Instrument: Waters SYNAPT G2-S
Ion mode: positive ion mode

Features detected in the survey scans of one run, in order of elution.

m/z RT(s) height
152.050 38 2.5e2
179.130 38 3.3e2
183.102 38 3.1e2
195.122 38 3.1e2
163.135 38 3.0e2
283.182 38 2.6e2
203.162 40 3.7e2
89.052 40 3.1e2
225.127 40 2.8e2
149.123 40 2.5e2
194.101 40 2.5e2
191.092 40 2.5e2
237.165 40 3.3e2
130.018 40 3.2e2
199.163 40 2.5e2
127.065 40 3.2e2
193.085 40 2.4e2
234.168 40 2.5e2
93.062 40 4.0e2
171.123 40 3.0e2
266.975 40 2.9e2
161.047 41 3.0e2
153.114 41 3.6e2
143.094 41 2.7e2
342.988 41 2.6e2
175.095 41 2.5e2
430.055 41 4.0e2
179.127 41 3.8e2
255.189 41 2.4e2
149.120 41 4.1e2
207.121 41 3.6e2
233.135 41 3.2e2
125.051 41 2.6e2
129.058 41 3.1e2
170.140 41 2.6e2
161.120 42 4.3e2
191.126 42 3.5e2
340.985 42 3.2e2
83.042 42 3.7e2
282.027 42 3.7e2
197.100 42 3.4e2
173.066 42 4.2e2
155.094 42 2.9e2
178.117 42 2.9e2
151.099 42 4.1e2
235.152 42 3.0e2
253.156 42 2.7e2
169.072 42 3.7e2
185.117 42 2.7e2
125.048 42 3.2e2
115.045 42 2.9e2
111.035 43 4.0e2
505.064 43 3.0e2
135.070 43 2.6e2
145.088 43 3.4e2
203.124 43 3.1e2
95.041 43 3.0e2
357.038 43 4.2e2
203.127 43 3.6e2
93.062 43 3.5e2
283.220 43 3.2e2
163.134 43 2.9e2
109.092 43 3.7e2
217.086 43 3.4e2
128.051 43 3.3e2
134.049 43 3.0e2
173.139 43 2.8e2
135.055 43 2.6e2
177.148 43 3.6e2
159.124 43 3.4e2
175.059 43 3.0e2
83.079 43 2.9e2
125.086 44 3.7e2
151.062 44 3.6e2
117.061 44 3.4e2
138.044 44 3.3e2
155.059 44 3.0e2
181.070 44 3.0e2
97.058 44 2.6e2
173.068 44 4.2e2
107.041 44 2.7e2
186.170 44 2.7e2
121.021 44 2.6e2
145.091 44 2.4e2
178.115 44 3.3e2
195.122 44 3.2e2
431.050 44 3.0e2
179.050 44 3.0e2
183.086 44 3.4e2
372.071 44 3.0e2
220.160 45 3.2e2
181.106 45 2.4e2
135.032 45 3.5e2
225.130 45 3.1e2
207.014 45 2.6e2
149.047 45 4.2e2
148.027 45 3.9e2
159.124 45 3.5e2
175.133 45 3.4e2
157.088 45 2.7e2
173.079 45 2.5e2
155.073 45 2.4e2
147.068 45 2.8e2
183.086 45 2.5e2
215.160 46 3.1e2
177.039 46 2.5e2
155.058 46 4.0e2
111.071 46 2.4e2
173.118 46 3.2e2
193.146 46 2.6e2
193.107 46 2.6e2
223.048 46 3.1e2
179.069 46 2.5e2
174.113 46 2.4e2
357.036 46 4.0e2
191.162 46 2.9e2
283.025 46 2.6e2
178.119 46 2.5e2
143.073 47 3.3e2
249.167 47 2.6e2
165.077 47 4.3e2
145.053 47 4.3e2
139.101 47 4.0e2
179.049 47 3.9e2
251.144 47 3.4e2
521.088 47 2.4e2
81.063 47 4.4e2
177.076 47 3.4e2
186.169 47 2.4e2
77.033 47 2.8e2
117.060 47 3.4e2
235.185 47 2.8e2
193.142 47 2.6e2
151.135 47 2.4e2
115.045 47 3.8e2
147.104 47 3.3e2
113.013 47 2.8e2
207.157 47 2.5e2
179.128 48 3.1e2
194.103 48 3.6e2
203.162 48 3.2e2
89.053 48 2.9e2
205.070 48 2.8e2
257.206 48 2.8e2
77.032 48 4.4e2
97.094 48 3.6e2
173.067 48 2.8e2
121.091 48 3.8e2
123.070 48 2.8e2
372.071 48 2.4e2
431.048 49 4.1e2
357.036 49 3.6e2
163.097 49 3.6e2
123.054 49 2.8e2
217.090 49 3.2e2
157.089 49 2.5e2
139.027 49 2.5e2
447.080 49 3.8e2
197.100 49 3.4e2
173.118 49 3.2e2
177.077 49 3.0e2
133.054 49 2.9e2
133.090 49 2.8e2
251.141 49 2.4e2
153.113 49 3.3e2
158.084 49 3.2e2
169.071 49 2.8e2
211.153 49 2.5e2
123.106 49 4.2e2
249.163 49 3.4e2
177.040 49 2.7e2
137.085 50 3.6e2
135.069 50 3.5e2
147.032 50 3.1e2
127.064 50 4.3e2
251.099 50 3.9e2
97.057 50 3.8e2
165.077 50 3.7e2
135.033 50 3.1e2
128.052 50 2.6e2
125.086 50 2.6e2
447.076 50 2.5e2
519.092 50 4.3e2
217.085 50 3.0e2
119.040 50 2.4e2
340.988 50 4.2e2
109.057 50 3.5e2
147.105 50 3.2e2
123.070 50 3.0e2
125.072 50 3.0e2
159.125 50 2.8e2
220.159 50 3.9e2
93.062 50 3.7e2
133.056 50 3.5e2
131.038 50 2.7e2
171.123 50 2.6e2
171.103 50 2.5e2
207.157 50 2.5e2
161.119 51 4.4e2
109.092 51 3.3e2
81.063 51 3.0e2
151.098 51 2.6e2
173.067 51 2.5e2
123.106 51 3.5e2
128.052 51 2.4e2
149.084 52 3.2e2
173.081 52 3.0e2
181.106 52 2.7e2
93.026 52 2.5e2
520.093 52 2.8e2
178.117 53 3.2e2
133.054 53 4.3e2
167.129 53 3.9e2
111.071 53 4.1e2
139.064 53 3.1e2
199.166 53 2.6e2
282.026 53 3.8e2
220.160 53 3.7e2
125.049 53 3.7e2
153.078 53 3.4e2
205.141 53 3.2e2
174.113 53 2.8e2
143.095 53 2.6e2
197.042 53 3.6e2
133.089 53 3.3e2
175.134 53 2.6e2
111.035 54 3.4e2
249.163 54 3.2e2
151.062 54 4.0e2
93.062 54 3.4e2
415.002 54 2.8e2
148.027 54 4.3e2
77.032 54 3.0e2
505.063 54 3.0e2
235.147 54 2.7e2
105.061 54 3.5e2
233.135 54 2.9e2
137.121 54 2.9e2
109.092 54 2.7e2
147.033 54 2.5e2
199.164 54 3.0e2
181.107 54 2.7e2
209.136 54 4.3e2
177.076 54 4.2e2
193.106 54 3.4e2
135.106 54 3.2e2
177.039 54 3.1e2
104.041 54 3.1e2
155.094 55 3.5e2
217.090 55 3.3e2
432.050 55 3.0e2
149.021 55 2.8e2
267.188 55 2.7e2
159.125 55 2.5e2
150.014 55 4.2e2
155.056 55 3.3e2
139.027 55 2.4e2
193.142 55 2.8e2
151.136 55 2.7e2
191.126 55 2.5e2
137.085 55 4.2e2
121.017 55 3.7e2
203.163 55 2.7e2
130.019 55 2.7e2
447.076 55 4.2e2
220.164 55 2.4e2
149.047 56 4.0e2
357.035 56 3.7e2
153.079 56 3.6e2
162.084 56 3.6e2
520.089 56 3.3e2
151.099 56 3.1e2
117.060 56 3.0e2
205.142 56 2.7e2
107.078 56 4.1e2
195.084 56 3.5e2
257.205 56 3.2e2
105.063 56 3.2e2
173.119 56 2.5e2
197.139 57 3.0e2
251.142 57 2.8e2
141.079 57 2.5e2
115.045 57 2.5e2
177.077 57 4.1e2
139.099 57 3.3e2
135.103 57 3.1e2
145.110 57 2.9e2
177.151 57 2.8e2
105.061 57 3.2e2
181.049 57 2.6e2
447.078 57 4.1e2
340.989 57 3.2e2
145.054 57 3.1e2
91.047 58 3.9e2
521.089 58 2.9e2
121.019 58 4.0e2
139.101 58 3.1e2
504.065 58 2.4e2
121.055 58 3.6e2
109.092 58 3.5e2
136.011 58 3.3e2
95.078 58 3.3e2
151.099 58 2.9e2
249.165 58 2.6e2
149.084 58 2.5e2
357.041 58 2.5e2
145.089 58 2.4e2
209.138 59 3.5e2
177.079 59 3.2e2
133.090 59 3.1e2
158.082 59 2.9e2
133.054 59 2.7e2
431.048 59 3.8e2
251.144 59 2.7e2
220.157 59 2.8e2
519.096 59 4.3e2
123.107 59 3.7e2
97.093 59 3.4e2
163.136 59 2.7e2
446.081 60 3.7e2
223.150 60 2.8e2
81.063 60 2.9e2
179.052 60 2.7e2
136.064 60 3.5e2
165.077 60 3.4e2
357.033 60 2.9e2
177.041 60 2.8e2
178.115 60 2.8e2
197.043 60 2.7e2
221.135 60 4.4e2
282.026 60 4.1e2
371.071 60 3.5e2
431.054 60 2.4e2
159.124 61 3.1e2
155.074 61 2.5e2
187.059 61 2.4e2
149.046 61 4.1e2
170.084 61 3.6e2
125.050 61 2.9e2
161.119 61 3.6e2
340.987 61 3.0e2
195.085 61 2.9e2
249.162 61 2.9e2
153.114 61 2.6e2
197.101 61 2.6e2
135.034 61 3.4e2
203.126 61 2.6e2
159.102 61 3.9e2
430.051 61 3.2e2
121.091 61 3.0e2
167.094 61 2.4e2
371.069 62 4.0e2
446.082 62 3.9e2
193.142 62 2.8e2
145.053 62 2.8e2
167.090 62 3.2e2
127.064 62 2.5e2
121.055 62 3.6e2
209.135 62 3.1e2
199.163 62 2.7e2
197.138 62 2.9e2
109.056 62 4.1e2
177.076 62 3.0e2
215.161 62 2.8e2
340.988 63 4.4e2
139.099 63 2.9e2
81.063 63 2.4e2
125.048 63 2.4e2
169.073 63 3.7e2
151.063 63 3.6e2
173.066 63 2.9e2
153.078 63 2.8e2
130.019 63 2.5e2
69.064 63 2.8e2
119.077 65 4.0e2
135.106 65 2.5e2
147.031 65 2.4e2
121.018 65 2.8e2
177.076 65 3.3e2
91.047 65 2.8e2
223.045 65 2.6e2
273.161 65 2.5e2
180.093 65 2.4e2
167.093 65 4.0e2
105.061 65 3.8e2
79.047 65 3.2e2
279.072 65 2.6e2
505.062 65 2.6e2
123.071 65 2.9e2
221.137 66 3.2e2
117.060 66 2.9e2
371.069 66 4.2e2
179.049 66 3.6e2
115.045 66 2.9e2
104.041 66 3.6e2
177.149 66 2.9e2
217.089 66 2.6e2
159.104 66 4.2e2
136.010 66 2.7e2
207.017 66 2.7e2
